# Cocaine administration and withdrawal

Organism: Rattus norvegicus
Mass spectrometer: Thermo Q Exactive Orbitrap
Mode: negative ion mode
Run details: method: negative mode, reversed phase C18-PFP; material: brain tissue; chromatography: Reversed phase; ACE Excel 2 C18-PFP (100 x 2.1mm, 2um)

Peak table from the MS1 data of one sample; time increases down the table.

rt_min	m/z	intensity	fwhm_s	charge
3.50	938.9	9.2e3	3	-
3.50	727.3	8.2e3	3	1
3.50	350.3	6.6e3	2	-
3.50	759.7	6.1e3	3	-
3.51	581.6	1.0e4	3	-
3.51	334.3	7.9e3	3	-
3.51	994.5	7.0e3	2	-
3.51	778.0	6.3e3	2	-
3.51	477.1	5.8e3	5	1
3.51	969.9	5.7e3	3	-
3.51	195.1	1.2e4	3	-
3.51	328.4	7.7e3	3	-
3.51	323.2	7.1e3	2	-
3.51	390.2	5.9e3	2	1
3.51	709.8	5.9e3	5	-
3.51	870.3	5.8e3	3	-
3.51	639.2	5.6e3	4	-
3.52	372.3	7.9e3	2	-
3.52	622.3	5.6e3	3	-
3.53	849.5	2.2e4	2	-
3.53	679.5	1.3e4	2	1
3.53	873.0	9.6e3	4	-
3.53	579.1	8.5e3	3	1
3.53	734.1	7.5e3	3	-
3.53	239.0	5.7e3	4	1
3.54	708.5	3.2e4	2	1
3.54	872.7	1.7e4	3	-
3.54	848.9	1.4e4	3	-
3.54	375.1	1.2e4	3	1
3.54	207.1	6.9e3	3	1
3.55	719.1	1.1e4	3	1
3.56	900.6	1.1e4	3	-
3.56	377.1	6.7e3	2	-
3.56	615.6	6.9e3	3	-
3.56	922.5	5.9e3	4	-
3.57	159.1	6.7e3	2	-
3.57	769.8	6.2e3	2	-
3.58	598.3	3.2e4	2	1
3.59	997.5	2.5e4	1	1
3.59	375.1	1.1e4	2	-
3.59	755.8	7.9e3	4	1
3.60	799.5	1.8e4	3	-
3.60	897.4	7.3e3	3	-
3.60	730.7	7.6e3	4	-
3.61	527.0	1.7e4	3	1
3.61	582.4	5.6e3	3	-
3.61	730.4	5.4e3	5	-
3.62	487.4	2.3e4	2	1
3.62	527.1	2.1e4	4	1
3.62	457.2	1.1e4	2	1
3.62	473.4	1.1e4	2	1
3.62	974.5	9.1e3	4	-
3.62	885.5	8.2e3	2	1
3.62	990.9	8.1e3	2	-
3.62	489.4	8.0e3	3	1
3.63	899.8	6.6e3	2	-
3.64	816.3	1.6e4	3	1
3.64	865.7	1.0e4	3	1
3.64	428.3	1.3e4	4	-
3.64	806.0	1.3e4	2	1
3.64	794.6	1.0e4	5	-
3.64	996.6	6.7e3	3	-
3.65	321.2	5.5e3	2	1
3.66	331.1	6.4e3	2	-
3.66	356.3	5.6e3	2	-
3.67	410.3	3.7e4	2	1
3.67	828.2	1.6e4	2	1
3.67	271.0	1.1e4	2	1
3.67	942.8	1.0e4	2	-
3.67	243.2	9.1e3	4	-
3.67	917.2	8.3e3	3	-
3.67	227.1	6.3e3	2	-
3.68	856.8	3.0e4	3	1
3.68	898.7	1.6e4	2	-
3.68	411.2	7.4e3	4	1
3.68	954.8	5.7e3	2	-
3.68	221.2	5.4e3	4	-
3.69	903.5	1.3e4	3	1
3.69	944.8	2.6e4	3	1
3.69	955.8	8.0e3	4	-
3.69	986.0	7.9e3	3	1
3.69	704.4	6.2e3	3	-
3.69	485.3	5.6e3	2	-
3.70	405.2	2.6e4	3	1
3.70	143.1	1.6e4	5	1
3.70	945.4	1.0e4	4	-
3.70	408.3	7.0e3	3	-
3.70	853.0	6.5e3	3	-
3.70	197.1	6.4e3	3	-
3.71	969.2	2.7e4	3	-
3.71	694.5	2.6e4	2	-
3.71	581.2	1.8e4	3	-
3.71	778.2	6.8e3	5	-
3.71	927.2	6.4e3	6	-
3.72	745.3	2.2e4	3	-
3.72	993.9	1.2e4	3	1
3.72	358.2	8.5e3	3	-
3.72	430.3	6.9e3	6	-
3.72	380.2	5.9e3	2	-
3.72	853.6	5.5e3	3	-
